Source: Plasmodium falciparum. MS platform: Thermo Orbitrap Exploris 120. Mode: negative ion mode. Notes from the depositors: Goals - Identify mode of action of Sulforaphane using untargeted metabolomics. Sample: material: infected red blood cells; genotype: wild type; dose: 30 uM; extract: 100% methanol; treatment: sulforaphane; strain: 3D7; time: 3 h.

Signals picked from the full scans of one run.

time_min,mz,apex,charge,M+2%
2.47,313.079,1.7e5,-,-
2.47,647.466,1.5e5,-,-
2.47,1010.751,1.1e5,-,-
2.47,805.540,1.1e5,-,-
2.47,84.835,7.9e4,-,-
2.47,726.514,7.2e4,-,-
2.49,309.175,3.4e5,-,-
2.49,508.474,2.0e5,1,-
2.49,984.732,1.0e5,-,-
2.49,95.953,1.0e5,-,-
2.49,125.900,9.5e4,-,-
2.49,943.653,8.4e4,-,-
2.50,674.485,5.7e5,-,-
2.50,283.256,2.9e5,-,-
2.50,990.676,2.8e5,1,-
2.50,534.489,1.7e5,-,-
2.50,975.658,1.7e5,1,-
2.50,698.486,1.6e5,-,-
2.50,645.451,1.5e5,-,-
2.50,327.191,1.2e5,-,-
2.50,76.970,1.1e5,-,-
2.50,513.310,8.6e4,-,-
2.50,516.331,8.6e4,-,-
2.52,841.544,3.2e5,-,-
2.52,718.488,2.0e5,-,-
2.52,255.224,2.0e5,-,-
2.52,394.270,1.9e5,-,-
2.52,986.751,1.2e5,-,-
2.52,707.503,8.9e4,-,-
2.53,397.227,1.2e5,-,-
2.53,328.184,8.2e4,-,-
2.55,749.491,7.0e5,1,11
2.55,866.555,3.8e5,1,-
2.55,816.313,1.4e5,-,-
2.55,510.292,9.7e4,-,-
2.55,130.087,9.1e4,-,-
2.56,249.150,6.4e5,-,-
2.56,266.151,1.8e5,-,-
2.56,712.524,1.1e5,-,-
2.56,353.342,8.8e4,-,-
2.58,840.540,6.0e5,-,-
2.58,283.273,1.9e5,-,-
2.58,688.524,9.2e4,-,-
2.59,562.521,1.4e5,-,-
2.61,786.283,8.9e4,-,-
2.62,816.540,6.4e5,1,-
2.62,659.490,5.2e5,1,-
2.62,114.936,4.3e5,-,-
2.62,509.289,2.7e5,-,-
2.62,283.274,2.3e5,-,-
2.62,196.984,2.3e5,-,-
2.62,711.521,1.7e5,-,-
2.62,619.587,1.3e5,-,-
2.62,684.493,1.2e5,-,-
2.62,659.467,8.0e4,-,-
2.64,283.207,6.0e5,1,-
2.64,685.505,4.2e5,1,-
2.64,277.145,2.6e5,-,-
2.64,683.490,1.6e5,-,-
2.64,609.510,1.4e5,-,-
2.64,283.228,1.0e5,-,-
2.64,636.529,1.0e5,-,-
2.64,185.106,9.3e4,-,-
2.64,681.510,8.0e4,-,-
2.65,662.509,3.7e5,-,-
2.65,327.233,1.6e5,-,-
2.65,609.474,1.2e5,-,-
2.65,731.527,1.1e5,-,-
2.67,638.509,6.6e5,-,-
2.67,483.273,4.0e5,1,-
2.67,802.560,1.4e5,-,-
2.67,479.375,9.0e4,-,-
2.67,457.296,8.5e4,-,-
2.68,255.224,4.0e5,-,-
2.68,512.308,3.4e5,-,-
2.68,754.313,2.4e5,-,-
2.68,248.080,2.2e5,-,-
2.68,239.202,2.1e5,-,-
2.68,612.529,2.0e5,-,-
2.68,309.222,1.6e5,-,-
2.68,657.474,1.6e5,-,-
2.68,633.510,1.4e5,-,-
2.68,295.264,1.4e5,-,-
2.68,778.559,1.3e5,-,-
2.68,620.599,1.2e5,-,-
2.68,686.477,1.1e5,-,-
2.68,187.097,9.8e4,-,-
2.68,331.264,9.8e4,-,-
2.70,312.291,5.5e5,1,-
2.70,283.256,3.4e5,-,-
2.70,723.517,2.7e5,-,-
2.70,894.587,2.2e5,-,-
2.70,270.252,2.2e5,-,-
2.70,298.247,1.5e5,-,-
2.70,713.536,1.0e5,-,-
2.71,195.139,4.1e5,-,-
2.71,254.221,3.1e5,-,-
2.71,278.221,1.9e5,-,-
2.71,636.493,1.9e5,-,-
2.71,223.134,9.8e4,-,-
2.71,753.528,9.8e4,-,-
2.73,293.187,3.3e5,-,-
2.73,299.259,2.0e5,-,-
2.73,209.155,1.5e5,-,-
2.73,833.575,1.2e5,-,-
2.73,243.196,1.1e5,-,-
2.74,91.176,6.3e5,-,-
2.74,220.147,4.9e5,-,-
2.74,295.228,2.8e5,-,-
2.74,611.490,1.3e5,-,-
2.74,633.474,1.2e5,-,-
2.74,313.175,1.1e5,-,-
2.74,307.264,1.1e5,-,-
2.74,579.511,9.3e4,-,-
2.74,270.216,9.0e4,-,-
2.76,257.240,6.9e5,-,-
2.76,280.236,6.6e5,-,-
2.76,329.249,5.5e5,-,-
2.76,271.228,2.4e5,-,-
2.76,312.299,2.0e5,-,-
2.76,638.545,1.9e5,-,-
2.76,522.489,1.5e5,-,-
2.76,185.082,9.2e4,-,-
2.78,713.496,6.2e5,-,-
2.78,267.233,4.3e5,-,-
2.78,871.591,4.2e5,-,-
2.78,635.490,4.2e5,-,-
2.78,687.521,2.7e5,-,-
2.78,897.606,1.8e5,-,-
2.78,306.252,1.8e5,-,-
2.78,132.929,1.7e5,-,-
2.78,895.590,1.2e5,-,-
2.78,383.353,1.0e5,-,-
2.78,830.555,9.6e4,-,-
2.78,157.051,9.4e4,-,-
2.79,225.186,1.9e5,-,-
2.79,635.526,1.8e5,-,-
2.79,309.280,1.3e5,-,-
2.79,804.540,1.2e5,-,-
2.79,718.488,1.1e5,-,-
2.79,587.359,8.1e4,-,-
2.81,793.541,5.0e5,-,-
2.81,330.252,1.7e5,-,-
2.81,90.952,1.6e5,-,-
2.81,82.057,1.3e5,-,-
2.81,311.223,9.8e4,-,-
2.81,285.134,9.2e4,-,-
2.82,255.224,3.5e5,-,-
2.82,304.236,2.9e5,-,-
2.82,544.268,1.3e5,-,-
2.82,84.948,1.1e5,-,-
2.84,185.155,4.1e5,-,-
2.84,255.242,4.0e5,-,-
2.84,804.576,3.7e5,-,-
2.84,719.533,1.6e5,-,-
2.84,297.280,1.5e5,-,-
2.84,250.153,1.5e5,-,-
2.84,233.155,1.2e5,-,-
2.84,405.263,1.2e5,-,-
2.84,169.098,1.0e5,-,-
2.84,74.025,1.0e5,-,-
2.84,789.574,7.9e4,-,-
2.84,323.169,6.3e4,-,-
2.85,806.556,7.1e5,1,-
2.85,524.300,3.0e5,-,-
2.85,896.603,2.8e5,-,-
2.85,250.145,2.7e5,-,-
2.85,388.155,2.6e5,-,-
2.85,283.275,2.5e5,-,-
2.85,255.244,2.0e5,-,-
2.85,636.526,1.1e5,-,-
2.85,71.014,1.0e5,-,-
2.85,421.227,9.9e4,-,-
2.87,305.249,7.0e5,-,-
2.87,688.493,5.2e5,1,-
2.87,242.221,2.4e5,-,-
2.87,983.732,1.5e5,-,-
2.87,283.228,1.0e5,-,-
2.87,255.197,8.5e4,-,-
2.87,403.249,7.0e4,-,-
2.87,542.253,7.0e4,-,-
2.88,522.284,7.0e5,1,-
2.88,213.186,4.4e5,-,-
2.88,835.590,3.4e5,-,-
2.88,790.538,2.8e5,-,-
2.88,765.568,2.4e5,-,-
2.88,299.202,2.3e5,-,-
2.88,520.268,1.9e5,-,-
2.88,648.621,1.6e5,-,-
2.88,539.524,1.4e5,-,-
2.88,281.259,1.2e5,-,-
2.88,688.524,1.2e5,-,-
2.88,394.270,1.2e5,-,-
2.88,758.572,1.1e5,-,-
2.88,255.247,7.8e4,-,-
2.88,285.207,6.9e4,-,-
2.90,655.495,1.4e5,-,-
2.90,736.531,1.4e5,-,-
2.90,187.134,1.2e5,-,-
2.90,809.575,1.2e5,-,-
2.90,820.623,1.0e5,-,-
2.90,525.303,9.2e4,-,-
2.90,816.313,9.1e4,-,-
2.91,728.524,1.9e5,-,-
2.91,241.145,1.7e5,-,-
2.91,197.155,1.2e5,-,-
2.91,389.159,9.6e4,-,-
2.91,724.500,8.7e4,-,-
2.91,299.149,8.1e4,-,-
2.93,599.320,6.9e5,-,-
2.93,283.256,4.6e5,-,-
2.93,538.522,3.4e5,-,-
2.93,255.226,3.0e5,-,-
2.93,781.543,1.6e5,-,-
2.93,597.305,1.5e5,-,-
2.93,752.525,1.5e5,-,-
2.93,313.239,1.5e5,-,-
2.93,651.521,1.3e5,-,-
2.93,789.575,1.1e5,-,-
2.93,792.595,1.1e5,-,-
2.93,797.564,8.8e4,-,-
2.93,84.841,8.2e4,-,-
2.93,814.553,7.9e4,-,-
2.93,659.527,6.5e4,-,-
2.94,702.509,3.0e5,-,-
2.94,311.186,2.0e5,-,-
2.94,293.167,1.8e5,-,-
2.94,201.150,1.6e5,-,-
2.94,283.254,1.2e5,-,-
2.96,870.587,6.9e5,-,-
2.96,722.514,6.1e5,-,-
2.96,611.526,4.6e5,-,-
2.96,637.541,3.6e5,-,-
2.96,91.287,3.4e5,-,-
2.96,253.145,1.7e5,-,-
2.96,565.540,1.4e5,-,-
2.96,211.134,1.1e5,-,-
2.96,257.176,1.0e5,-,-
2.96,191.108,9.0e4,-,-
2.96,169.123,8.8e4,-,-
2.97,780.540,3.1e5,-,-
2.97,600.324,2.4e5,-,-
2.97,567.555,1.9e5,-,-
2.97,873.606,1.7e5,-,-
2.97,571.289,1.4e5,-,-
2.97,800.551,1.0e5,-,-
2.97,183.139,1.0e5,-,-
2.97,206.163,9.9e4,-,-
2.97,161.046,8.2e4,-,-
2.97,257.139,8.0e4,-,-
2.97,91.398,7.7e4,-,-
2.99,796.562,4.3e5,-,-
2.99,293.165,2.1e5,-,-
2.99,281.239,1.4e5,-,-
2.99,500.279,8.4e4,-,-
2.99,307.212,7.6e4,-,-
3.00,832.571,2.0e5,-,-
3.00,639.512,1.6e5,-,-
3.00,79.391,1.3e5,-,-
3.00,94.066,1.0e5,-,-
3.00,199.134,9.0e4,-,-
3.00,171.066,8.3e4,-,-
3.00,125.900,7.7e4,-,-
3.02,872.603,2.9e5,-,-
3.02,639.558,1.9e5,-,-
3.02,213.150,1.2e5,-,-
3.02,227.165,9.4e4,-,-
3.02,836.594,9.4e4,-,-
3.03,564.536,3.2e5,-,-
3.03,618.583,2.5e5,-,-
3.03,293.189,1.2e5,-,-
3.03,611.403,1.0e5,-,-
3.03,633.474,8.1e4,-,-
3.03,713.536,7.7e4,-,-
3.03,1035.763,6.9e4,-,-
3.05,834.587,5.9e5,-,-
3.05,805.580,1.6e5,-,-
3.05,820.622,1.0e5,-,-
3.06,566.552,4.0e5,-,-
3.06,616.471,1.4e5,-,-
3.06,726.545,1.3e5,1,-
3.06,851.613,1.1e5,-,-
3.06,592.568,1.0e5,-,-
3.08,597.387,6.4e4,-,-
3.10,582.341,1.9e5,1,-
3.10,79.726,1.3e5,-,-
3.10,191.108,9.6e4,-,-
3.10,672.630,8.1e4,-,-
3.10,724.528,7.0e4,-,-
3.11,703.512,1.9e5,-,-
3.11,747.564,7.5e4,-,-
3.11,207.139,6.8e4,-,-
3.14,801.577,4.4e5,1,-
3.14,540.331,2.1e5,-,-
3.14,585.361,9.6e4,-,-
3.14,307.212,7.6e4,-,-
3.16,645.602,3.6e5,-,-
3.16,177.092,1.8e5,-,-
3.16,226.181,1.4e5,-,-
3.16,731.544,1.4e5,-,-
3.16,88.285,1.4e5,-,-
3.16,689.620,1.1e5,-,-
3.16,689.536,7.7e4,-,-
3.16,476.278,7.0e4,-,-
3.17,751.548,6.4e5,1,-
3.17,205.160,5.9e5,-,-
3.17,336.327,2.7e5,-,-
3.17,735.530,2.3e5,-,-
3.17,478.294,2.0e5,-,-
3.17,480.310,1.5e5,-,-
3.17,82.505,9.5e4,-,-
3.17,85.172,7.2e4,-,-
3.17,235.170,7.2e4,-,-
3.19,173.118,4.5e5,-,-
3.19,79.615,3.5e5,-,-
3.19,302.270,1.9e5,-,-
3.19,675.488,9.4e4,-,-
3.19,96.970,6.6e4,-,-
3.20,791.592,2.1e5,-,-
3.20,808.571,2.1e5,-,-
3.20,343.130,1.0e5,-,-
3.20,110.025,7.1e4,-,-
3.20,125.900,6.4e4,-,-
3.22,584.357,2.4e5,-,-
3.22,283.256,2.2e5,-,-
3.22,439.256,1.4e5,-,-
3.22,88.040,8.4e4,-,-
3.22,71.847,8.4e4,-,-
3.22,845.640,7.9e4,-,-
3.22,1014.781,7.0e4,-,-
3.22,562.521,7.0e4,-,-
3.23,848.657,7.7e4,-,-
3.23,453.282,7.0e4,-,-
3.23,343.213,6.5e4,-,-
3.25,556.326,3.8e5,-,-
3.25,141.092,1.9e5,-,-
3.25,185.118,1.4e5,-,-
3.25,619.587,1.3e5,-,-
3.25,341.114,9.1e4,-,-
3.25,667.543,8.6e4,-,-
3.25,818.594,7.7e4,-,-
3.25,283.192,6.5e4,-,-
3.26,448.307,2.4e5,-,-
3.26,164.072,1.4e5,-,-
3.26,649.634,1.2e5,-,-
3.28,224.093,3.8e5,-,-
3.28,542.347,1.1e5,-,-
3.28,153.992,8.1e4,-,-
3.28,832.607,7.9e4,-,-
3.29,526.315,2.0e5,-,-
3.29,155.108,1.7e5,-,-
3.29,283.256,1.7e5,-,-
3.29,163.076,1.4e5,-,-
3.29,284.114,1.4e5,-,-
3.29,406.184,1.3e5,-,-
3.31,452.278,2.7e5,-,-
3.31,391.285,2.0e5,-,-
3.31,761.545,7.0e4,-,-
3.31,1033.749,6.5e4,-,-
3.32,969.705,1.3e5,-,-
3.32,331.130,1.2e5,-,-
3.32,557.329,9.8e4,-,-
3.32,389.270,8.9e4,-,-
3.32,285.207,7.1e4,-,-
3.32,79.276,6.7e4,-,-
3.34,137.027,2.1e5,-,-
3.34,956.692,1.2e5,-,-
3.34,271.166,1.1e5,-,-
3.34,189.132,7.5e4,-,-
3.34,197.118,7.2e4,-,-
3.35,255.114,4.2e5,-,-
3.35,679.503,2.6e5,-,-
3.35,268.083,1.8e5,-,-
3.35,648.336,1.6e5,-,-
3.35,75.278,1.6e5,-,-
3.35,127.076,1.2e5,-,-
3.35,451.347,1.2e5,-,-
3.35,82.167,8.5e4,-,-
3.37,228.160,5.4e5,-,-
3.37,325.202,4.0e5,-,-
3.37,183.103,2.5e5,-,-
3.37,590.331,1.7e5,-,-
3.37,203.129,1.5e5,-,-
3.37,606.326,1.4e5,-,-
3.37,201.113,1.4e5,-,-
3.37,269.103,1.2e5,-,-
3.37,367.224,1.2e5,-,-
3.37,229.108,1.2e5,-,-
3.37,239.092,1.1e5,-,-
3.37,197.082,1.1e5,-,-
3.37,192.067,1.0e5,-,-
3.37,771.568,1.0e5,-,-
3.37,225.113,9.4e4,-,-
3.38,744.539,6.9e5,1,-
3.38,241.145,5.9e5,-,-
3.38,189.113,5.9e5,-,-
3.38,261.134,5.7e5,-,-
3.38,316.657,5.4e5,-,-
3.38,254.103,4.8e5,-,-
3.38,407.280,4.7e5,-,-
